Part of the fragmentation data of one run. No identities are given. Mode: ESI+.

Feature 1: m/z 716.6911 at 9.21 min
strong (>30%): 716.692
medium (5-30%): 59.063
weak (<5%): 438.377 460.353 575.499 609.263

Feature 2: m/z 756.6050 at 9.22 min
strong (>30%): 696.584 756.604
medium (5-30%): 337.240
weak (<5%): 184.072 397.291 416.315

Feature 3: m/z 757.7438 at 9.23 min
strong (>30%): 100.113 697.589 757.745
medium (5-30%): 337.243 338.246
weak (<5%): 83.087 184.075 339.246 398.305 755.214

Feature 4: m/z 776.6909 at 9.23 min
strong (>30%): 88.114 776.700
medium (5-30%): 184.071 577.513 591.356 716.486
weak (<5%): 177.101 477.367 591.367 716.571

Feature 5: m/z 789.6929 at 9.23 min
strong (>30%): 184.074 492.418
medium (5-30%): 100.112 185.076 491.409 518.432 600.499 600.533 687.578 772.677

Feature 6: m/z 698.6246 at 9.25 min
strong (>30%): 369.355 370.356 371.358 481.429
medium (5-30%): 311.220 425.362 439.384 453.399 509.455 681.570

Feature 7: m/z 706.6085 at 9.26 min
strong (>30%): 367.339 369.354 671.581
medium (5-30%): 135.121 161.135 184.074 219.217 525.918 706.604

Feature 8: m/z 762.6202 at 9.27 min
strong (>30%): 463.375 465.393 491.408 573.490 601.518
medium (5-30%): 517.416 519.438 545.458 680.622 745.629

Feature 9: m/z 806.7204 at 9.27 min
strong (>30%): 184.074 806.711
medium (5-30%): 88.114 495.437 549.490 575.505 577.522 603.537 623.509 747.479

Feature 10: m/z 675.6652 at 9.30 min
strong (>30%): 640.630
medium (5-30%): 360.352 675.667

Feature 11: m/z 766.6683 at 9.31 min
strong (>30%): 766.671
medium (5-30%): 88.113
weak (<5%): 100.112 102.129 184.073 547.455 581.543 625.526 681.616 749.628

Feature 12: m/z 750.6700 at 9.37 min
strong (>30%): 750.669
medium (5-30%): 88.113 453.396 491.408 561.490
weak (<5%): 451.379 477.399 505.431 533.456 575.509

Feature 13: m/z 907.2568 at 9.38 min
strong (>30%): 907.254
medium (5-30%): 184.074 341.014 355.075 356.065 429.076 871.728 871.770
weak (<5%): 221.088 429.107

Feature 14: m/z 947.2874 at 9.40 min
strong (>30%): 947.285
medium (5-30%): 100.110 662.486 663.505

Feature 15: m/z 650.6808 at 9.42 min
strong (>30%): 650.677
medium (5-30%): 88.112 282.318 563.388 563.404 632.629 632.674 632.698
weak (<5%): 300.321 368.388

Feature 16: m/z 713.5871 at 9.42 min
strong (>30%): 439.379 440.381 468.415 495.441 496.443
medium (5-30%): 467.411 523.472 524.476 713.587

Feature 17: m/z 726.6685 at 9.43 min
strong (>30%): 470.360 509.450 667.485 726.663
medium (5-30%): 337.270 411.342 453.396 481.419 525.487 708.561

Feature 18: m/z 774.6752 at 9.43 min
strong (>30%): 774.670
medium (5-30%): 88.113 184.072 501.390 756.564
weak (<5%): 111.095 236.241 505.423 551.488 551.515

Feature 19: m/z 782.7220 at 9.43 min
strong (>30%): 88.113 184.073 782.722
medium (5-30%): 551.506 599.505 723.487
weak (<5%): 88.078 523.479 577.532 747.638

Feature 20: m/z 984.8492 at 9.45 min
strong (>30%): 984.854
weak (<5%): 88.112 387.292 665.491 899.757 924.735 967.734

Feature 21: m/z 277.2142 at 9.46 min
strong (>30%): 98.974 156.936 157.016 235.166 277.216
medium (5-30%): 157.031 216.988 217.074 218.933 235.189

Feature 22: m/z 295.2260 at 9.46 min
strong (>30%): 179.140 277.207 277.223 295.224
medium (5-30%): 121.101 135.116 235.063 235.171
weak (<5%): 114.954

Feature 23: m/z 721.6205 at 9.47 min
strong (>30%): 721.620
medium (5-30%): 59.063 451.214
weak (<5%): 439.370 580.526 719.343 719.770

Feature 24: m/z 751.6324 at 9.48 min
strong (>30%): 88.113 751.637
medium (5-30%): 89.116 361.236 451.377 452.385 478.405 506.424 550.491 743.626

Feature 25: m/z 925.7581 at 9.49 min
strong (>30%): 865.554

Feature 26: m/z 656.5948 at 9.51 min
strong (>30%): 369.352 656.600
medium (5-30%): 271.224 309.045 439.380 591.368 639.564

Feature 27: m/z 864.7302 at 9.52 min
strong (>30%): 519.439 543.439 545.454 551.502 565.481 577.520 591.497 847.678
medium (5-30%): 567.436 597.484

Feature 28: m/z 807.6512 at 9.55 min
strong (>30%): 807.642
medium (5-30%): 184.073
weak (<5%): 527.414 578.531 624.519 624.582 725.572 748.478 748.567 790.661

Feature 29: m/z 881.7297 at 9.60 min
strong (>30%): 796.649 881.726
weak (<5%): 59.063 184.071 575.518 579.548 821.683 822.656 823.663

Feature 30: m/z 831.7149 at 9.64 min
strong (>30%): 831.718
medium (5-30%): 59.062 821.672
weak (<5%): 184.074 534.458 549.403 602.523 625.507 746.643 814.659

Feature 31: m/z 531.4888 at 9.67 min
strong (>30%): 531.482
weak (<5%): 88.110

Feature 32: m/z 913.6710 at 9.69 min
strong (>30%): 913.663
medium (5-30%): 88.112 601.521 602.523 896.738
weak (<5%): 578.513 600.525 771.635 897.660 897.709

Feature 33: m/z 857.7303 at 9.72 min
strong (>30%): 857.731
medium (5-30%): 762.513 840.694
weak (<5%): 59.064 184.077 559.482 772.652 797.485 797.565 840.680

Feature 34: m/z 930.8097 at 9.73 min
strong (>30%): 848.683
medium (5-30%): 486.363 597.482 611.496 745.632 772.650 845.676 865.593 872.669 913.744

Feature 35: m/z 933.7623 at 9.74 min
strong (>30%): 848.687 933.771
medium (5-30%): 873.693
weak (<5%): 873.653

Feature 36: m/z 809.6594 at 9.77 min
strong (>30%): 809.657
medium (5-30%): 184.072
weak (<5%): 185.086 493.436 581.446 595.459 626.508 626.531 750.557 750.607

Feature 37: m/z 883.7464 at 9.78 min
strong (>30%): 883.745
medium (5-30%): 798.659
weak (<5%): 59.062 184.074 563.481 600.467 798.691 823.625 823.685 866.721

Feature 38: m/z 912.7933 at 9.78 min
strong (>30%): 601.517
medium (5-30%): 603.539 895.742
weak (<5%): 613.485

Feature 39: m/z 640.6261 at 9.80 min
strong (>30%): 353.345 367.359 521.527 640.624
medium (5-30%): 88.116 381.379 623.609
weak (<5%): 83.088 395.396 605.532

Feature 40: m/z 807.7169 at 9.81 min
strong (>30%): 807.719
medium (5-30%): 59.066 184.073 510.447 521.448 547.466 561.470 624.488
weak (<5%): 548.473 575.498

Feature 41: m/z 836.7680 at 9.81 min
strong (>30%): 836.761
medium (5-30%): 88.113 523.470 549.486 551.499 577.517 605.547
weak (<5%): 184.074 777.591 819.700

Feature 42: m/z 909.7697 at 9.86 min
strong (>30%): 824.684 909.762
weak (<5%): 59.061 597.486 808.618 849.702 877.710 906.889

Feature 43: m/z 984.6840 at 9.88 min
strong (>30%): 899.711 984.674
medium (5-30%): 546.506 823.669 850.704 902.747 926.723 940.699

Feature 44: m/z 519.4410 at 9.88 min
strong (>30%): 519.436
medium (5-30%): 263.229 517.863
weak (<5%): 183.174

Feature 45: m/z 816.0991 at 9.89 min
strong (>30%): 184.073
medium (5-30%): 86.103 125.009 184.098

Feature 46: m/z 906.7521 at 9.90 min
strong (>30%): 906.745
medium (5-30%): 561.488 824.674 889.717
weak (<5%): 587.505 609.491 611.495 621.492 647.511 824.717

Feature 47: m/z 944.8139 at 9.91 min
strong (>30%): 599.504 623.503 647.502 927.744
medium (5-30%): 269.229 337.274 597.487 625.520 645.491 649.520

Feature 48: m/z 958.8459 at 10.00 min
strong (>30%): 876.711
medium (5-30%): 599.499 637.516 900.698
weak (<5%): 531.484

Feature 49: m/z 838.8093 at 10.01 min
strong (>30%): 88.114 551.504
medium (5-30%): 579.540
weak (<5%): 577.521

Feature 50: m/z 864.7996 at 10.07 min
strong (>30%): 88.114 864.795
medium (5-30%): 551.505 577.519
weak (<5%): 549.488 605.552 847.738

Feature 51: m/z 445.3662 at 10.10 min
strong (>30%): 445.368
medium (5-30%): 231.129 234.187 307.297 341.013 341.042 399.380 417.378 427.361 428.310

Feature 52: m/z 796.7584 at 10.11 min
strong (>30%): 495.435 496.445 497.448 522.459 523.468 550.490 551.498 579.523
medium (5-30%): 525.482 578.525

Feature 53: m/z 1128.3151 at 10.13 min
strong (>30%): 1128.306
medium (5-30%): 355.068 429.091
weak (<5%): 221.084 281.050 295.104 341.013 415.038 503.122 1111.295

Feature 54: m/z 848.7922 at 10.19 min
strong (>30%): 549.486 550.491 551.495 574.490 575.499 577.514
medium (5-30%): 553.508 576.506 603.529 831.732

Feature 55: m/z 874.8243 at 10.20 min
strong (>30%): 575.500 576.506 577.509 600.507 601.510 857.751
medium (5-30%): 574.491 579.525 599.504 603.526

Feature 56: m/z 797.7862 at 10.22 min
strong (>30%): 523.473 524.476 552.508
medium (5-30%): 496.444 551.506 580.535

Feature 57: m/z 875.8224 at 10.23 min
strong (>30%): 575.502 576.508 577.516 578.522 601.516 602.521 858.760
medium (5-30%): 579.526 580.530 600.509

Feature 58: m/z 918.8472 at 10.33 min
strong (>30%): 88.114 918.847
medium (5-30%): 613.893 614.896
weak (<5%): 612.882

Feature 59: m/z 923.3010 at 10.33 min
strong (>30%): 923.306
medium (5-30%): 575.502 577.521 578.529 623.493 625.520 649.521 906.776
weak (<5%): 624.508 650.527

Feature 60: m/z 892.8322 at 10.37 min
strong (>30%): 575.502 577.520 601.516 892.825
medium (5-30%): 88.113 603.532 874.776 874.803
weak (<5%): 591.526 857.779

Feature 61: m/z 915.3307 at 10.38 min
strong (>30%): 610.872 611.878 612.886 915.334
medium (5-30%): 613.889
weak (<5%): 609.873

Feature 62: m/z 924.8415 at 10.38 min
strong (>30%): 603.535 625.518 907.774
medium (5-30%): 269.227 287.237 339.289 577.519 623.504 627.535 651.536

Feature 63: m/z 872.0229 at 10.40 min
strong (>30%): 574.484 575.494 576.504 784.574 854.739 854.823
medium (5-30%): 573.492 600.498 601.506 784.554

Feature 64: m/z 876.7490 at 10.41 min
strong (>30%): 576.507 577.513 578.523 579.526 602.523 603.527
medium (5-30%): 575.504 601.520 605.542 859.767

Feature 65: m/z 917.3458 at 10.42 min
strong (>30%): 612.886 613.893 917.346
medium (5-30%): 611.880 614.895

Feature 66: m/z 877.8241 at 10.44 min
strong (>30%): 577.518 578.523 603.533 604.538
medium (5-30%): 576.508 579.526 580.530 602.524 860.772

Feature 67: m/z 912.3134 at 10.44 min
strong (>30%): 894.860 912.313
medium (5-30%): 591.535 607.854 608.861 609.868 610.875 611.876 625.516 895.762

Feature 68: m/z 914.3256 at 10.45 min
strong (>30%): 610.872 914.330
medium (5-30%): 592.533 609.864 611.877 612.887 626.524 895.868
weak (<5%): 591.528 613.885

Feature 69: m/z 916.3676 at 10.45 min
strong (>30%): 611.880 612.886 613.890
medium (5-30%): 610.872

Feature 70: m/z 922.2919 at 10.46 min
strong (>30%): 922.303
medium (5-30%): 88.113
weak (<5%): 89.117 102.129 577.527 613.898 615.896 615.907 616.894 617.908

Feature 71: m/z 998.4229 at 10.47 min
strong (>30%): 88.113 981.789 998.425
medium (5-30%): 89.120 102.131 116.141

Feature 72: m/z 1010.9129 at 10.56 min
strong (>30%): 1010.905
medium (5-30%): 102.128
weak (<5%): 603.513 876.800 925.717

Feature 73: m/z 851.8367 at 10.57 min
strong (>30%): 551.504 552.507 577.520 578.523
medium (5-30%): 550.492
weak (<5%): 606.554

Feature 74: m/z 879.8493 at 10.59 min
strong (>30%): 578.522 579.527 580.530 604.539 605.542 606.545
medium (5-30%): 577.515 581.542 582.544 603.534

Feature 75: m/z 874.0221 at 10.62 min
strong (>30%): 574.490 575.505 576.503 600.506 856.755
medium (5-30%): 573.499 578.522 591.531 599.501 602.521

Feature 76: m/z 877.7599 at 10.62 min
strong (>30%): 577.519 578.522 603.534 604.538
medium (5-30%): 575.502 576.506 579.533 580.537
weak (<5%): 860.777

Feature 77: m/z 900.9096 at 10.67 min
strong (>30%): 601.521 603.535
medium (5-30%): 551.511 575.501 577.514 579.534 599.499 627.535 883.783

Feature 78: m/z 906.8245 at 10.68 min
strong (>30%): 604.539 605.547 606.552 607.556
medium (5-30%): 577.516 579.526 603.537 608.564 632.570 633.577

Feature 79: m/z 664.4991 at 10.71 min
strong (>30%): 369.350 440.204 552.353
medium (5-30%): 496.282 551.341 608.379 608.400 646.549

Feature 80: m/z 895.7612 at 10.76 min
strong (>30%): 895.770
weak (<5%): 551.503 551.512 579.533 593.548 594.554 639.541 808.573 860.707 892.890

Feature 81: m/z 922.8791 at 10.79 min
strong (>30%): 922.876
medium (5-30%): 88.115 577.515 883.776
weak (<5%): 599.509 601.518 625.505 862.794 883.750 905.763

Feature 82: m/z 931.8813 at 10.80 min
strong (>30%): 603.536 604.539 631.567 632.570
medium (5-30%): 606.552 629.547 630.553 634.587 658.587 914.824

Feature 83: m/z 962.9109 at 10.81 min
strong (>30%): 962.906
medium (5-30%): 102.128
weak (<5%): 88.114 100.114 738.626 927.768 945.830

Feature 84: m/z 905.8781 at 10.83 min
strong (>30%): 603.536 604.539 605.551 606.554
medium (5-30%): 607.566 608.570 632.569 888.810
weak (<5%): 576.507 631.567

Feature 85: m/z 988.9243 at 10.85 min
strong (>30%): 988.927
medium (5-30%): 102.130
weak (<5%): 88.114 100.112 639.572 641.585 643.610 928.759 953.812 985.801

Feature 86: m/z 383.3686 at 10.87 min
strong (>30%): 383.372
medium (5-30%): 88.110 93.071 175.148 271.154
weak (<5%): 133.103 151.150 254.143

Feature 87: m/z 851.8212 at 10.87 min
strong (>30%): 851.827
medium (5-30%): 551.506 552.503 578.527
weak (<5%): 184.072 577.518 578.496 778.743 778.769 816.652

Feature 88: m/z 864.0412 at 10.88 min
strong (>30%): 563.543 564.543 589.562 590.562
medium (5-30%): 565.567 577.507 577.531 578.529 846.799 846.822

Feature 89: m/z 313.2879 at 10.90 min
strong (>30%): 91.055 149.022 313.290
medium (5-30%): 65.041 102.123 105.027 183.100 184.102 205.088 296.204

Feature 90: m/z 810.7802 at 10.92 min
strong (>30%): 184.073 750.576
medium (5-30%): 321.207 369.352 370.352 381.231 382.235 537.527 751.565
weak (<5%): 565.561

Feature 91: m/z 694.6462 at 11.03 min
strong (>30%): 579.533
medium (5-30%): 369.352 694.648

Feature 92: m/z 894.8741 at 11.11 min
strong (>30%): 579.537 607.568
medium (5-30%): 593.551 621.584

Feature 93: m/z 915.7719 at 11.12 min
strong (>30%): 594.582 899.808
medium (5-30%): 631.562

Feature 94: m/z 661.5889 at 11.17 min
strong (>30%): 661.592
weak (<5%): 293.258

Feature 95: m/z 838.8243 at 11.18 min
strong (>30%): 565.559 838.813
medium (5-30%): 184.074 551.501 761.508 773.534 778.598 791.540 791.571 825.828

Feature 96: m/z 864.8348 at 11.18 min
strong (>30%): 565.556 591.569 864.837
medium (5-30%): 563.535 577.520 593.582 847.799
weak (<5%): 549.484 579.542 782.582

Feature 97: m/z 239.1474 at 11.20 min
strong (>30%): 163.081 197.123 239.147
medium (5-30%): 105.034 127.057 197.086
weak (<5%): 59.052

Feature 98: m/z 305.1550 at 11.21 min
strong (>30%): 305.159
medium (5-30%): 184.956

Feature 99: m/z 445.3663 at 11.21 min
strong (>30%): 445.364
medium (5-30%): 139.079 220.981 297.115 316.189 341.012 341.030 428.324
weak (<5%): 135.079 272.167

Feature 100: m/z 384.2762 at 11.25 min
strong (>30%): 255.123 384.274
medium (5-30%): 73.031 165.086 227.119 227.129 366.936
weak (<5%): 88.116 121.071 165.094

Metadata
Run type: pooled QC
Method: QTOF positive mode
Title: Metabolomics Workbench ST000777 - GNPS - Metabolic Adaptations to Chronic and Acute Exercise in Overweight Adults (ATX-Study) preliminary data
